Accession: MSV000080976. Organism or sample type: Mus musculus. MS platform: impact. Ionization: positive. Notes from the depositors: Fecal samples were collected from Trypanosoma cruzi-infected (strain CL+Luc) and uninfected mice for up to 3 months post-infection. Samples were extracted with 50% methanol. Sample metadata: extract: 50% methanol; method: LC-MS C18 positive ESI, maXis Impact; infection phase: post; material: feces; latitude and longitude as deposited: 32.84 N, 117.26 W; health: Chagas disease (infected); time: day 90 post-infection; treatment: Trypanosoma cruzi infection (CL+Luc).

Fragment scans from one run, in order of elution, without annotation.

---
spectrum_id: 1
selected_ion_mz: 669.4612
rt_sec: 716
ms2:
  117.097: 0.216
  151.090: 0.131
  226.954: 0.256
  446.287: 0.170
  453.290: 0.163
  461.290: 0.144
  468.306: 0.157
  475.308: 0.180
  482.319: 0.183
  511.337: 0.154
  525.352: 0.140
  526.347: 0.155
  606.412: 0.137
  665.958: 0.297
  666.208: 1.000
  666.457: 0.850
  666.707: 0.453
  666.957: 0.678
  667.113: 0.135
  667.200: 0.439
  667.446: 0.527
  667.689: 0.177

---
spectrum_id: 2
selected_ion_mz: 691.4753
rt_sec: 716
ms2:
  115.081: 0.369
  117.098: 0.444
  175.137: 0.364
  226.956: 0.380
  380.247: 0.421
  389.246: 0.408
  409.267: 0.708
  438.293: 0.488
  467.314: 0.498
  496.330: 0.725
  505.331: 0.491
  525.352: 0.472
  525.849: 0.496
  554.377: 0.424
  583.899: 0.378
  584.389: 0.367
  621.417: 0.385
  670.951: 0.921
  671.205: 0.848
  671.448: 0.526
  689.449: 1.000
  691.471: 0.945

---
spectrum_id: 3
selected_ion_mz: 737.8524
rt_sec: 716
ms2:
  99.087: 0.380
  117.097: 0.663
  175.138: 0.640
  186.128: 0.461
  233.179: 0.471
  351.229: 0.389
  380.249: 0.598
  389.254: 0.756
  409.268: 0.788
  438.291: 1.000
  438.789: 0.354
  447.294: 0.969
  467.312: 0.925
  467.811: 0.417
  496.333: 0.818
  505.335: 0.778
  525.352: 0.716
  554.373: 0.541
  563.376: 0.702
  583.393: 0.358
  621.418: 0.702
  679.462: 0.812

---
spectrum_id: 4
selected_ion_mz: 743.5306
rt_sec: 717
ms2:
  117.097: 0.582
  175.139: 0.474
  380.250: 0.581
  389.254: 0.679
  409.270: 0.831
  438.291: 0.938
  438.795: 0.415
  447.296: 0.853
  467.312: 1.000
  467.813: 0.500
  496.333: 0.897
  496.835: 0.446
  505.337: 0.704
  525.355: 0.803
  525.857: 0.418
  554.375: 0.547
  563.379: 0.632
  583.394: 0.359
  621.419: 0.712
  679.461: 0.813
  737.504: 0.866
  740.506: 0.470

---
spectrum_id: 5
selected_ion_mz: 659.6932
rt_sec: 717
ms2:
  388.249: 0.036
  389.253: 0.034
  410.259: 0.030
  424.275: 0.048
  439.287: 0.041
  446.291: 0.051
  460.306: 0.037
  468.300: 0.043
  482.311: 0.036
  497.331: 0.033
  504.324: 0.054
  526.348: 0.033
  540.361: 0.049
  562.370: 0.031
  569.381: 0.053
  583.396: 0.032
  598.402: 0.045
  656.192: 0.166
  656.446: 0.126
  656.695: 0.121
  656.938: 0.049
  659.697: 1.000

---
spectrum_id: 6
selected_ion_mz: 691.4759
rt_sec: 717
ms2:
  99.088: 0.481
  117.097: 0.835
  133.092: 0.497
  175.138: 0.575
  409.270: 0.647
  438.286: 0.497
  447.293: 0.462
  467.314: 0.688
  489.326: 0.545
  496.334: 0.701
  496.840: 0.388
  554.367: 0.390
  554.881: 0.388
  576.382: 0.385
  583.403: 0.410
  665.433: 0.506
  670.949: 1.000
  671.204: 0.721
  671.455: 0.540
  679.462: 0.503
  689.453: 0.810
  691.477: 0.519

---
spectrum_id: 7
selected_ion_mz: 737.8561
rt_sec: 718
ms2:
  117.097: 0.940
  157.126: 0.380
  175.138: 0.660
  186.129: 0.327
  233.180: 0.394
  371.244: 0.394
  380.250: 0.539
  389.253: 0.729
  409.269: 0.716
  438.291: 1.000
  438.794: 0.337
  447.297: 0.913
  467.312: 0.882
  496.334: 0.839
  496.839: 0.338
  505.337: 0.736
  525.354: 0.743
  554.376: 0.540
  563.379: 0.714
  583.392: 0.347
  621.420: 0.698
  679.462: 0.774

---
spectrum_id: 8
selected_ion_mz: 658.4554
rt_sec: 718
ms2:
  117.098: 0.206
  366.236: 0.129
  410.265: 0.172
  438.297: 0.135
  439.286: 0.170
  446.292: 0.214
  467.310: 0.151
  475.311: 0.149
  482.319: 0.160
  497.318: 0.166
  504.333: 0.152
  511.332: 0.166
  518.348: 0.133
  526.342: 0.142
  569.380: 0.176
  584.394: 0.149
  620.417: 0.159
  655.939: 0.660
  656.193: 1.000
  656.442: 0.806
  656.695: 0.399
  656.944: 0.261

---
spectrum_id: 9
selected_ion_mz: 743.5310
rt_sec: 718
ms2:
  117.098: 0.619
  175.139: 0.458
  186.130: 0.418
  380.250: 0.566
  389.255: 0.598
  409.271: 0.868
  438.291: 0.846
  438.795: 0.503
  447.296: 0.771
  467.313: 1.000
  467.813: 0.450
  496.334: 0.875
  496.834: 0.457
  505.337: 0.665
  525.354: 0.723
  525.855: 0.400
  554.375: 0.557
  563.379: 0.638
  583.394: 0.413
  621.421: 0.706
  679.462: 0.761
  737.506: 0.943

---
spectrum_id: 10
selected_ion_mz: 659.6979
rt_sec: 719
ms2:
  117.099: 0.064
  175.137: 0.028
  388.246: 0.030
  409.270: 0.027
  410.258: 0.028
  424.281: 0.036
  438.793: 0.027
  439.282: 0.038
  446.292: 0.033
  453.295: 0.038
  475.310: 0.040
  496.330: 0.032
  504.332: 0.038
  526.347: 0.027
  555.369: 0.029
  583.395: 0.031
  591.393: 0.027
  637.418: 0.030
  656.188: 0.080
  656.444: 0.095
  656.694: 0.056
  659.697: 1.000

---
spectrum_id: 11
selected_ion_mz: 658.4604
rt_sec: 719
ms2:
  402.264: 0.272
  409.270: 0.267
  417.269: 0.359
  438.291: 0.252
  439.283: 0.234
  446.289: 0.237
  468.302: 0.211
  482.316: 0.281
  496.335: 0.318
  504.335: 0.208
  511.339: 0.262
  526.347: 0.229
  540.360: 0.287
  554.371: 0.235
  562.378: 0.213
  569.381: 0.241
  591.400: 0.218
  655.942: 0.805
  656.191: 1.000
  656.442: 0.981
  656.695: 0.502
  656.942: 0.409

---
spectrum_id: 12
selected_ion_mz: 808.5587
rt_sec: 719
ms2:
  117.097: 0.040
  157.127: 0.029
  175.140: 0.048
  380.252: 0.030
  389.258: 0.032
  409.272: 0.032
  417.266: 0.032
  438.291: 0.044
  446.287: 0.045
  467.313: 0.042
  475.309: 0.051
  496.335: 0.031
  505.335: 0.033
  533.346: 0.030
  562.373: 0.041
  737.500: 0.031
  745.188: 0.040
  745.520: 0.031
  759.522: 0.043
  759.861: 0.061
  760.190: 0.031
  808.558: 1.000

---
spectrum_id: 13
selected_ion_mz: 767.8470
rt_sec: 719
ms2:
  226.955: 0.036
  744.850: 0.896
  745.183: 1.000
  745.518: 0.670
  745.853: 0.409
  746.186: 0.157
  746.521: 0.052
  764.193: 0.077
  764.527: 0.093
  764.864: 0.076
  765.183: 0.048
  765.527: 0.027

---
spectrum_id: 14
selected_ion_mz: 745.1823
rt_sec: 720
ms2:
  117.097: 0.036
  380.250: 0.042
  389.254: 0.042
  409.271: 0.064
  409.772: 0.027
  438.291: 0.075
  438.794: 0.035
  447.295: 0.055
  467.312: 0.074
  467.814: 0.038
  496.333: 0.066
  496.834: 0.039
  505.337: 0.048
  525.353: 0.055
  525.856: 0.036
  554.376: 0.044
  563.378: 0.038
  583.395: 0.032
  621.421: 0.045
  679.461: 0.053
  737.504: 0.060
  745.183: 1.000

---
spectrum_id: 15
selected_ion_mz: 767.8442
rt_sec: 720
ms2:
  226.956: 0.034
  744.848: 0.838
  745.184: 1.000
  745.517: 0.689
  745.852: 0.347
  746.184: 0.138
  746.520: 0.045
  764.188: 0.115
  764.525: 0.105
  764.858: 0.081
  765.196: 0.036
  765.521: 0.045

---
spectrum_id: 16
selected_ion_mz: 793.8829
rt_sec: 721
ms2:
  117.096: 0.049
  175.139: 0.041
  395.255: 0.048
  409.268: 0.044
  424.276: 0.052
  438.292: 0.052
  447.295: 0.040
  453.298: 0.059
  467.315: 0.041
  482.319: 0.047
  511.337: 0.061
  525.355: 0.038
  540.356: 0.043
  569.381: 0.037
  569.885: 0.038
  679.467: 0.043
  744.850: 0.186
  745.182: 0.232
  745.517: 0.169
  745.849: 0.081
  774.200: 0.039
  793.881: 1.000

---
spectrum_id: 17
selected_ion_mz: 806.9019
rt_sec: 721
ms2:
  99.087: 0.750
  117.097: 1.000
  157.128: 0.925
  175.139: 0.848
  389.253: 0.629
  405.249: 0.613
  409.276: 0.575
  438.289: 0.605
  446.287: 0.606
  447.294: 0.830
  475.304: 0.778
  496.337: 0.846
  504.327: 0.960
  505.339: 0.672
  562.374: 0.884
  591.894: 0.574
  621.421: 0.641
  744.846: 0.709
  759.527: 0.820
  759.859: 0.683
  760.196: 0.583
  795.548: 0.899

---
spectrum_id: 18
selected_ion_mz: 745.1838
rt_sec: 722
ms2:
  117.097: 0.034
  380.250: 0.040
  389.255: 0.041
  409.271: 0.059
  409.773: 0.028
  438.291: 0.071
  438.793: 0.034
  447.296: 0.057
  467.313: 0.075
  467.814: 0.038
  496.334: 0.072
  496.836: 0.038
  505.338: 0.048
  525.354: 0.058
  525.857: 0.031
  554.376: 0.041
  563.379: 0.039
  583.397: 0.031
  621.421: 0.045
  679.463: 0.056
  737.505: 0.059
  745.183: 1.000

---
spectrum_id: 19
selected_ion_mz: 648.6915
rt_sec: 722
ms2:
  175.138: 0.053
  380.258: 0.038
  405.251: 0.039
  417.264: 0.039
  424.279: 0.050
  438.292: 0.049
  453.300: 0.065
  475.312: 0.046
  482.323: 0.044
  496.336: 0.074
  504.338: 0.040
  505.341: 0.038
  519.345: 0.044
  533.853: 0.061
  563.373: 0.053
  645.186: 0.139
  645.437: 0.149
  645.684: 0.075
  645.939: 0.050
  646.435: 0.057
  646.938: 0.064
  648.692: 1.000

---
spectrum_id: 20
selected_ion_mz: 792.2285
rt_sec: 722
ms2:
  117.098: 0.289
  157.128: 0.210
  175.138: 0.273
  233.179: 0.230
  395.255: 0.210
  424.276: 0.266
  438.293: 0.301
  447.301: 0.229
  453.300: 0.385
  467.312: 0.287
  477.305: 0.232
  482.317: 0.331
  505.338: 0.274
  511.336: 0.277
  540.363: 0.230
  737.502: 0.227
  744.850: 0.700
  745.184: 1.000
  745.524: 0.804
  745.852: 0.325
  788.877: 0.251
  789.213: 0.260

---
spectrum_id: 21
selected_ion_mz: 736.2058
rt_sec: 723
ms2:
  115.082: 0.376
  117.097: 0.858
  157.129: 0.388
  175.138: 0.553
  186.130: 0.357
  233.179: 0.582
  313.202: 0.362
  380.249: 0.510
  389.253: 0.561
  409.271: 0.625
  438.292: 0.864
  438.795: 0.377
  447.295: 1.000
  467.313: 0.819
  467.816: 0.459
  496.332: 0.575
  505.338: 0.772
  525.357: 0.524
  554.377: 0.404
  563.377: 0.724
  621.422: 0.568
  679.461: 0.444

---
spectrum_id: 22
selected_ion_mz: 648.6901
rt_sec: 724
ms2:
  115.082: 0.039
  395.257: 0.037
  409.273: 0.046
  424.278: 0.039
  431.282: 0.044
  438.293: 0.048
  446.293: 0.046
  453.304: 0.037
  475.311: 0.064
  496.332: 0.053
  511.342: 0.062
  533.356: 0.043
  540.357: 0.041
  554.376: 0.041
  612.414: 0.043
  623.417: 0.040
  645.191: 0.090
  645.440: 0.108
  645.685: 0.042
  646.433: 0.047
  646.930: 0.054
  648.693: 1.000

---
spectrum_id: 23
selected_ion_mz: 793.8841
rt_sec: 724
ms2:
  117.097: 0.038
  175.139: 0.047
  409.272: 0.034
  419.267: 0.034
  438.292: 0.039
  447.298: 0.039
  453.296: 0.060
  467.313: 0.045
  477.306: 0.033
  482.317: 0.065
  496.331: 0.035
  511.339: 0.053
  525.356: 0.038
  540.363: 0.038
  569.386: 0.037
  598.404: 0.033
  709.476: 0.035
  744.849: 0.117
  745.185: 0.162
  745.519: 0.084
  745.850: 0.042
  793.884: 1.000

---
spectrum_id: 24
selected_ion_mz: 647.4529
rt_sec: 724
ms2:
  117.098: 0.308
  175.138: 0.269
  419.267: 0.231
  424.274: 0.202
  433.281: 0.208
  438.290: 0.292
  446.291: 0.340
  460.304: 0.219
  482.320: 0.332
  489.329: 0.289
  490.311: 0.252
  496.336: 0.205
  511.337: 0.212
  519.350: 0.198
  533.355: 0.204
  540.364: 0.214
  621.424: 0.269
  644.946: 0.507
  645.188: 1.000
  645.436: 0.689
  645.699: 0.245
  645.943: 0.348

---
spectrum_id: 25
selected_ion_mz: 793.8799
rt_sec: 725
ms2:
  99.088: 0.037
  117.097: 0.058
  157.128: 0.037
  175.139: 0.045
  389.252: 0.036
  409.271: 0.039
  424.276: 0.048
  438.293: 0.050
  453.296: 0.057
  467.314: 0.043
  477.306: 0.036
  482.316: 0.047
  496.333: 0.049
  511.338: 0.051
  540.358: 0.035
  679.462: 0.040
  744.848: 0.128
  745.181: 0.129
  745.516: 0.084
  745.848: 0.038
  767.518: 0.034
  793.881: 1.000

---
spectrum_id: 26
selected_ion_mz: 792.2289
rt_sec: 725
ms2:
  117.097: 0.469
  175.139: 0.471
  389.252: 0.371
  409.271: 0.427
  424.277: 0.503
  438.290: 0.530
  447.295: 0.526
  453.295: 0.483
  467.313: 0.450
  482.317: 0.375
  496.331: 0.446
  505.341: 0.384
  511.338: 0.349
  525.351: 0.354
  540.356: 0.379
  554.377: 0.381
  563.376: 0.345
  737.504: 0.430
  744.847: 0.912
  745.180: 1.000
  745.518: 0.680
  745.846: 0.348

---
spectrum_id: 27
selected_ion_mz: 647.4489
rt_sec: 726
ms2:
  117.098: 0.436
  157.128: 0.330
  402.264: 0.295
  438.290: 0.316
  453.296: 0.294
  453.797: 0.316
  460.302: 0.434
  461.292: 0.356
  467.316: 0.403
  475.311: 0.328
  482.316: 0.319
  496.333: 0.310
  525.350: 0.364
  533.352: 0.320
  547.363: 0.319
  577.377: 0.327
  583.393: 0.325
  612.414: 0.336
  644.937: 0.631
  645.191: 1.000
  645.434: 0.731
  645.683: 0.348

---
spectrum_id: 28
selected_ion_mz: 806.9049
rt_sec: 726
ms2:
  99.088: 0.581
  115.081: 0.648
  117.097: 1.000
  157.128: 0.826
  175.137: 0.738
  186.129: 0.634
  409.270: 0.713
  438.293: 0.514
  446.288: 0.706
  447.297: 0.572
  467.313: 0.728
  475.309: 0.875
  496.329: 0.616
  504.329: 0.870
  533.356: 0.536
  562.372: 0.905
  563.379: 0.527
  621.420: 0.648
  679.457: 0.562
  695.458: 0.530
  737.503: 0.521
  795.547: 0.520

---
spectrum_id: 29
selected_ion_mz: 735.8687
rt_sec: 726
ms2:
  117.098: 1.000
  175.139: 0.925
  186.129: 0.525
  226.954: 0.387
  233.179: 0.571
  380.250: 0.651
  389.254: 0.689
  409.270: 0.877
  438.292: 0.895
  438.796: 0.447
  447.295: 0.989
  467.313: 0.933
  467.817: 0.523
  496.334: 0.949
  505.337: 0.778
  525.354: 0.675
  525.854: 0.388
  554.374: 0.428
  563.378: 0.742
  583.394: 0.521
  621.421: 0.590
  679.462: 0.636

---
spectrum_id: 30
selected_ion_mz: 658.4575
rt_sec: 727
ms2:
  117.098: 0.881
  175.139: 0.803
  305.158: 0.583
  380.249: 0.683
  389.253: 0.563
  409.267: 1.000
  433.280: 0.618
  438.285: 0.768
  447.299: 0.715
  454.286: 0.639
  460.303: 0.785
  467.311: 0.881
  496.332: 0.972
  496.838: 0.597
  505.332: 0.578
  525.355: 0.887
  526.353: 0.696
  554.376: 0.586
  554.873: 0.550
  583.397: 0.565
  583.901: 0.738
  653.409: 0.667
